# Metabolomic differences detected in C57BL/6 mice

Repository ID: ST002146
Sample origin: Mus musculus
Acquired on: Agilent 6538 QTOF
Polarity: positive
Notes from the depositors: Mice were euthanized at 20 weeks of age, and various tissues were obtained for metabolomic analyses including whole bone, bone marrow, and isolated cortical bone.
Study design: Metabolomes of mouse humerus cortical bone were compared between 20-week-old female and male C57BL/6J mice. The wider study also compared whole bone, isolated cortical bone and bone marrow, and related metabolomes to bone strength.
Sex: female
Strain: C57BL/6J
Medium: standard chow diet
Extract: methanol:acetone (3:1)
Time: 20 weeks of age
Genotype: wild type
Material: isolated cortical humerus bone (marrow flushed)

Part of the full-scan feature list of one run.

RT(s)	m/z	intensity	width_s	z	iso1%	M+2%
100	821.589	2.6e3	14	-	-	-
100	317.153	2.6e3	29	-	-	-
100	807.406	2.4e3	18	-	-	-
100	725.433	2.3e3	16	-	-	-
101	291.050	1.1e4	22	-	-	-
101	425.009	8.0e3	26	-	-	-
101	557.102	4.3e3	11	-	-	-
101	595.086	1.9e3	12	-	-	-
101	492.997	1.8e3	15	-	-	-
101	499.046	1.5e3	8	-	-	-
102	893.436	4.7e3	10	1	47	-
102	793.562	3.0e3	14	-	-	-
102	729.100	2.2e3	18	-	-	-
102	735.481	2.0e3	7	-	-	-
102	427.026	1.8e3	11	-	-	-
102	601.312	1.7e3	7	-	-	-
104	704.511	5.3e3	19	1	48	-
104	614.069	4.3e3	18	-	-	-
104	348.027	3.5e3	15	-	-	-
104	229.149	2.5e3	30	-	-	-
104	575.057	1.7e3	10	-	-	-
104	472.353	1.5e3	7	-	-	-
105	430.259	4.8e3	27	-	-	-
105	711.469	1.6e3	7	-	-	-
106	905.511	1.0e4	25	1	50	27
106	217.205	7.8e3	11	-	-	-
106	903.519	6.0e3	34	1	53	-
106	751.507	3.6e3	12	-	-	-
106	788.085	1.4e3	8	-	-	-
108	504.297	4.2e3	25	1	34	-
108	548.321	3.2e3	18	-	-	-
108	458.287	2.8e3	22	-	-	-
108	210.144	2.3e3	30	-	-	-
108	162.992	2.1e3	16	-	-	-
108	402.229	2.0e3	26	-	-	-
108	611.203	2.0e3	15	-	-	-
108	279.078	1.9e3	15	-	-	-
108	107.070	1.9e3	7	-	-	-
108	595.094	1.8e3	12	-	-	-
109	116.102	5.9e3	8	-	-	-
109	846.641	2.8e3	10	-	-	-
109	522.038	2.4e3	23	-	-	-
109	162.996	2.4e3	14	-	-	-
109	431.262	1.7e3	12	-	-	-
111	748.536	3.7e3	37	1	49	-
111	510.250	3.5e3	19	-	-	-
111	937.461	2.9e3	15	1	62	-
111	370.007	2.5e3	23	-	-	-
111	776.558	2.3e3	11	1	73	-
112	815.500	4.6e3	16	1	58	-
112	246.136	2.7e3	52	-	-	-
112	773.034	1.9e3	19	-	-	-
112	838.583	1.8e3	15	-	-	-
112	372.238	1.7e3	12	-	-	-
112	947.047	1.6e3	12	-	-	-
113	560.497	6.7e3	14	1	37	-
113	240.149	5.5e3	19	-	-	-
113	811.076	4.1e3	12	-	-	-
113	309.012	3.3e3	25	-	-	-
113	672.618	3.1e3	14	-	-	-
113	428.371	2.1e3	25	-	-	-
113	837.586	1.8e3	15	-	-	-
115	412.237	1.1e4	10	2	51	-
115	162.109	6.9e3	16	-	-	-
115	637.058	6.4e3	25	1	32	-
115	503.056	5.4e3	16	-	-	-
115	465.260	3.0e3	10	-	-	-
115	142.979	2.9e3	35	-	-	-
115	243.079	2.7e3	15	-	-	-
115	383.038	2.6e3	15	-	-	-
115	177.107	2.1e3	16	-	-	-
115	836.585	2.0e3	18	-	-	-
115	669.590	1.9e3	15	-	-	-
115	365.160	1.8e3	8	-	-	-
115	687.017	1.5e3	11	-	-	-
116	212.972	1.0e4	15	-	-	-
116	307.059	9.7e3	15	-	-	-
116	832.651	8.7e3	8	1	55	-
116	332.972	8.0e3	22	-	-	-
116	479.081	7.7e3	11	1	25	-
116	485.030	7.0e3	27	1	27	-
116	133.084	6.3e3	20	-	-	-
116	454.290	3.8e3	14	-	-	-
116	351.024	3.2e3	40	-	-	-
116	747.033	2.7e3	7	-	-	-
116	833.063	2.6e3	7	-	-	-
116	725.049	2.5e3	12	-	-	-
116	659.049	2.4e3	22	-	-	-
116	705.573	2.3e3	10	-	-	-
116	331.204	2.3e3	91	-	-	-
116	915.036	2.1e3	11	-	-	-
116	265.076	2.1e3	18	-	-	-
116	349.033	1.9e3	12	-	-	-
116	899.067	1.9e3	10	-	-	-
116	705.055	1.9e3	11	-	-	-
116	320.133	1.8e3	10	-	-	-
116	645.336	1.6e3	12	-	-	-
116	657.042	1.5e3	8	-	-	-
116	879.068	1.4e3	12	-	-	-
116	861.033	1.4e3	11	-	-	-
116	782.529	1.4e3	10	-	-	-
117	399.006	1.0e4	15	-	-	-
117	212.977	9.9e3	12	-	-	-
117	834.668	8.5e3	8	1	58	-
117	637.067	7.8e3	20	1	26	-
117	719.040	7.8e3	12	-	-	-
117	567.013	7.7e3	14	-	-	-
117	377.024	6.4e3	14	-	-	-
117	551.036	5.1e3	11	-	-	-
117	741.019	4.8e3	11	1	41	-
117	573.016	3.8e3	16	-	-	-
117	318.908	3.7e3	16	-	-	-
117	830.635	3.3e3	7	-	-	-
117	485.781	3.1e3	15	-	-	-
117	659.040	3.0e3	14	-	-	-
117	506.987	3.0e3	22	-	-	-
117	242.093	3.0e3	16	-	-	-
117	643.068	2.8e3	22	-	-	-
117	273.051	2.8e3	7	-	-	-
117	893.054	2.6e3	14	-	-	-
117	804.020	2.4e3	15	-	-	-
117	588.993	2.4e3	18	-	-	-
117	985.093	2.3e3	12	-	-	-
117	150.993	2.2e3	35	-	-	-
117	184.089	1.9e3	34	-	-	-
117	602.985	1.8e3	8	-	-	-
117	568.007	1.8e3	15	-	-	-
117	502.315	1.7e3	11	-	-	-
117	313.048	1.6e3	11	-	-	-
117	864.616	1.4e3	12	-	-	-
119	485.267	6.0e3	10	2	49	-
119	254.960	5.9e3	16	-	-	-
119	947.545	5.2e3	14	1	55	-
119	275.141	5.1e3	30	-	-	-
119	806.635	4.6e3	10	1	69	-
119	483.025	3.7e3	16	-	-	-
119	777.004	3.3e3	12	-	-	-
119	763.001	3.1e3	15	-	-	-
119	480.239	2.9e3	18	-	-	-
119	855.022	2.4e3	16	-	-	-
119	798.979	2.1e3	11	-	-	-
119	695.026	2.0e3	7	-	-	-
119	921.048	1.6e3	7	-	-	-
119	531.040	1.5e3	27	-	-	-
120	505.008	2.8e3	22	-	-	-
120	256.957	2.7e3	18	-	-	-
120	891.017	2.0e3	12	-	-	-
120	273.160	2.0e3	61	-	-	-
120	787.031	1.9e3	7	-	-	-
120	428.976	1.7e3	14	-	-	-
120	452.950	1.6e3	10	-	-	-
120	950.540	1.6e3	34	-	-	-
121	928.607	7.3e3	22	-	-	-
121	200.123	6.9e3	22	-	-	-
121	722.542	4.7e3	12	-	-	-
121	330.995	4.1e3	33	-	-	-
121	233.093	4.0e3	22	-	-	-
121	681.005	3.8e3	16	-	-	-
121	431.775	2.5e3	14	-	-	-
121	311.119	1.9e3	11	-	-	-
121	670.977	1.8e3	10	-	-	-
121	679.019	1.8e3	7	-	-	-
121	369.258	1.3e3	16	-	-	-
121	526.992	1.3e3	10	-	-	-
123	913.503	6.7e3	8	1	48	-
123	287.142	5.8e3	22	-	-	-
123	859.528	5.3e3	16	1	60	-
123	450.953	4.0e3	18	-	-	-
123	528.966	3.9e3	11	-	-	-
123	956.639	3.6e3	22	1	68	-
123	634.997	2.4e3	14	-	-	-
123	702.988	2.3e3	7	-	-	-
123	230.134	2.3e3	15	-	-	-
123	472.935	2.2e3	12	-	-	-
123	909.635	2.1e3	8	-	-	-
123	876.996	1.9e3	15	-	-	-
124	290.037	5.4e3	26	-	-	-
124	949.541	3.3e3	38	-	-	-
124	410.255	3.2e3	10	-	-	-
124	847.989	3.2e3	8	-	-	-
124	344.926	2.6e3	16	-	-	-
124	439.003	2.0e3	22	-	-	-
124	231.117	1.9e3	22	-	-	-
124	881.602	1.5e3	10	-	-	-
126	154.038	9.8e3	18	1	19	-
126	370.275	9.0e3	16	-	-	-
126	507.277	7.8e3	16	2	64	-
126	460.986	6.1e3	10	-	-	-
126	415.980	4.2e3	18	-	-	-
126	368.257	2.5e3	15	-	-	-
126	490.314	2.0e3	16	-	-	-
126	787.958	1.9e3	8	-	-	-
126	552.310	1.5e3	15	-	-	-
127	477.971	8.5e3	18	-	-	-
127	281.979	6.7e3	23	-	-	-
127	455.989	3.9e3	18	-	-	-
127	371.273	2.6e3	20	-	-	-
127	719.973	2.6e3	14	-	-	-
127	319.169	2.6e3	10	-	-	-
127	486.264	2.5e3	7	-	-	-
127	826.001	2.5e3	12	-	-	-
127	910.987	2.2e3	14	-	-	-
127	673.971	2.1e3	11	-	-	-
127	613.948	2.1e3	19	-	-	-
127	165.135	1.5e3	8	-	-	-
127	945.005	1.4e3	5	-	-	-
128	354.958	9.6e3	27	-	-	-
128	116.106	4.5e3	33	-	-	-
128	372.285	4.4e3	16	-	-	-
128	991.572	3.9e3	16	1	60	-
128	308.157	3.7e3	12	-	-	-
128	349.143	2.9e3	15	-	-	-
128	361.917	2.8e3	22	-	-	-
128	570.006	2.6e3	18	-	-	-
128	630.003	2.2e3	10	-	-	-
128	548.028	2.2e3	18	-	-	-
128	300.193	2.1e3	12	-	-	-
128	388.222	1.8e3	23	-	-	-
128	445.277	1.6e3	8	-	-	-
130	523.262	5.9e3	18	1	29	-
130	452.210	5.3e3	23	-	-	-
130	321.123	4.7e3	10	-	-	-
130	545.962	3.0e3	20	-	-	-
130	540.967	2.8e3	16	-	-	-
130	651.988	2.7e3	14	-	-	-
130	839.561	2.5e3	25	-	-	-
130	567.940	2.5e3	16	-	-	-
130	736.963	2.3e3	12	-	-	-
130	467.799	2.1e3	20	-	-	-
130	850.667	1.8e3	7	-	-	-
130	422.947	1.8e3	12	-	-	-
130	414.018	1.8e3	14	-	-	-
130	703.911	1.6e3	15	-	-	-
131	442.003	4.3e3	16	-	-	-
131	499.956	4.3e3	19	-	-	-
131	247.108	2.7e3	14	-	-	-
131	887.571	2.0e3	25	-	-	-
131	519.221	1.7e3	12	-	-	-
131	421.232	1.6e3	18	-	-	-
131	628.336	1.5e3	15	-	-	-
132	277.118	1.1e4	18	-	-	-
132	597.302	8.9e3	18	1	32	-
132	903.554	4.9e3	14	1	54	-
132	560.497	4.0e3	18	-	-	-
132	225.029	4.0e3	22	-	-	-
132	205.053	3.8e3	12	-	-	-
132	705.573	3.8e3	14	1	57	-
132	383.113	3.2e3	11	-	-	-
132	140.103	2.8e3	30	-	-	-
132	456.383	2.8e3	11	-	-	-
132	276.938	2.7e3	33	-	-	-
132	311.014	2.5e3	25	-	-	-
132	953.665	2.0e3	11	-	-	-
132	278.126	1.9e3	12	-	-	-
132	488.329	1.9e3	8	-	-	-
132	706.571	1.8e3	11	-	-	-
132	720.907	1.7e3	14	-	-	-
132	346.925	1.5e3	14	-	-	-
134	226.100	6.4e3	19	-	-	-
134	284.179	4.5e3	14	-	-	-
134	109.084	4.0e3	34	-	-	-
134	374.012	3.8e3	23	-	-	-
134	581.354	3.4e3	23	-	-	-
134	393.164	3.1e3	16	-	-	-
134	957.524	3.0e3	14	1	54	-
134	458.987	2.9e3	18	-	-	-
134	672.618	2.6e3	20	-	-	-
134	335.159	2.2e3	14	-	-	-
134	647.927	2.1e3	11	-	-	-
134	295.147	1.6e3	20	-	-	-
135	454.283	9.9e3	18	-	-	-
135	139.129	8.0e3	14	-	-	-
135	453.786	7.7e3	34	-	-	-
135	234.060	6.0e3	14	-	-	-
135	101.058	5.2e3	30	-	-	-
135	550.620	3.5e3	29	-	-	-
135	162.123	3.3e3	41	-	-	-
135	345.145	3.2e3	38	-	-	-
135	445.270	3.0e3	8	-	-	-
135	282.148	2.7e3	11	-	-	-
135	167.026	2.6e3	19	-	-	-
135	184.089	1.9e3	34	-	-	-
135	405.255	1.4e3	14	-	-	-
136	641.331	4.7e3	10	-	-	-
136	116.102	4.5e3	11	-	-	-
136	670.599	4.4e3	18	1	54	-
136	259.086	3.9e3	12	-	-	-
136	456.918	3.8e3	19	-	-	-
136	473.911	3.2e3	23	-	-	-
136	562.954	2.9e3	18	-	-	-
136	474.313	2.8e3	10	-	-	-
136	1035.593	2.6e3	16	1	59	-
136	575.908	2.6e3	29	-	-	-
136	461.913	2.1e3	20	-	-	-
136	991.604	2.1e3	23	-	-	-
136	500.952	1.7e3	18	-	-	-
136	468.295	1.6e3	15	-	-	-
138	529.294	9.1e3	23	2	57	-
138	388.935	8.2e3	18	-	-	-
138	432.267	8.2e3	11	2	45	-
138	219.987	5.9e3	10	-	-	-
138	518.223	5.0e3	16	-	-	-
138	439.929	4.6e3	25	-	-	-
138	240.963	4.2e3	31	-	-	-
138	456.926	4.1e3	15	-	-	-
138	524.911	3.2e3	19	-	-	-
138	206.075	1.9e3	14	-	-	-
138	733.389	1.3e3	7	-	-	-
139	116.988	7.9e3	23	-	-	-
139	189.968	2.6e3	18	-	-	-
139	107.070	2.4e3	14	-	-	-
139	165.009	2.3e3	19	-	-	-
139	728.866	2.0e3	19	-	-	-
139	393.930	2.0e3	14	-	-	-
139	363.195	1.8e3	7	-	-	-
139	165.922	1.4e3	11	-	-	-
141	498.316	5.8e3	15	-	-	-
141	185.958	5.0e3	30	-	-	-
141	511.830	2.9e3	19	-	-	-
141	422.939	2.3e3	23	-	-	-
141	379.188	2.0e3	14	-	-	-
141	490.930	2.0e3	15	-	-	-
141	551.624	1.8e3	19	-	-	-
141	198.954	1.4e3	15	-	-	-
142	561.239	8.1e3	15	1	34	-
142	567.294	3.4e3	16	-	-	-
142	507.919	2.9e3	29	-	-	-
142	269.951	2.5e3	16	-	-	-
142	745.864	2.2e3	8	-	-	-
142	410.917	1.7e3	15	-	-	-
142	184.977	1.6e3	15	-	-	-
143	510.336	5.6e3	11	2	48	-
143	228.118	5.0e3	23	-	-	-
143	947.576	3.6e3	23	1	58	-
143	326.373	2.6e3	29	-	-	-
143	660.881	2.3e3	23	-	-	-
143	325.940	2.1e3	19	-	-	-
143	257.951	2.0e3	18	-	-	-
143	881.831	1.9e3	14	-	-	-
143	360.357	1.7e3	19	-	-	-
143	644.886	1.7e3	14	-	-	-
143	308.951	1.4e3	19	-	-	-
145	641.323	5.7e3	8	-	-	-
145	485.282	5.2e3	15	2	49	-
145	328.917	3.7e3	22	-	-	-
145	592.891	2.7e3	12	-	-	-
145	274.121	2.1e3	12	-	-	-
145	546.888	2.0e3	20	-	-	-
145	298.340	1.9e3	18	-	-	-
145	677.877	1.8e3	19	-	-	-
146	260.925	8.4e3	14	-	-	-
146	332.325	6.4e3	27	-	-	-
146	929.603	5.5e3	12	1	43	-
146	617.850	4.9e3	12	-	-	-
146	192.941	4.6e3	20	-	-	-
146	345.902	4.5e3	11	-	-	-
146	413.891	4.2e3	10	-	-	-
146	549.861	4.0e3	14	-	-	-
146	489.813	3.8e3	15	-	-	-
146	287.961	3.1e3	12	-	-	-
146	821.808	3.0e3	10	-	-	-
146	609.888	2.8e3	16	-	-	-
146	277.917	2.6e3	19	-	-	-
146	933.830	2.2e3	15	-	-	-
146	196.128	2.1e3	30	-	-	-
146	1042.762	1.8e3	7	-	-	-
146	386.873	1.7e3	7	-	-	-
146	337.941	1.6e3	11	-	-	-
146	274.945	1.6e3	7	-	-	-
146	405.927	1.5e3	8	-	-	-
146	496.827	1.5e3	14	-	-	-
146	574.324	1.3e3	10	-	-	-
147	106.112	6.8e3	10	-	-	-
147	396.904	5.9e3	16	-	-	-
147	551.804	5.0e3	20	2	37	-
147	481.879	4.9e3	10	-	-	-
147	311.923	4.4e3	19	-	-	-
147	566.855	2.8e3	5	-	-	-
147	173.039	2.8e3	15	-	-	-
147	467.287	2.7e3	37	-	-	-
147	906.786	2.6e3	10	-	-	-
147	252.965	2.3e3	25	-	-	-
147	1001.551	2.2e3	15	-	-	-
147	189.067	1.8e3	14	-	-	-
147	991.777	1.7e3	10	-	-	-
147	372.943	1.6e3	12	-	-	-
147	1025.773	1.5e3	12	-	-	-
147	729.871	1.4e3	8	-	-	-
149	885.568	8.1e3	15	-	-	-
149	175.952	7.5e3	18	-	-	-
149	464.885	6.9e3	14	-	-	-
149	352.185	5.1e3	15	-	-	-
149	600.860	4.8e3	18	-	-	-
149	371.159	3.6e3	26	-	-	-
149	685.842	3.6e3	14	-	-	-
149	753.826	3.5e3	16	-	-	-
149	838.804	2.9e3	8	-	-	-
149	889.796	2.6e3	15	-	-	-
149	497.315	2.6e3	34	-	-	-
149	974.776	2.5e3	10	-	-	-
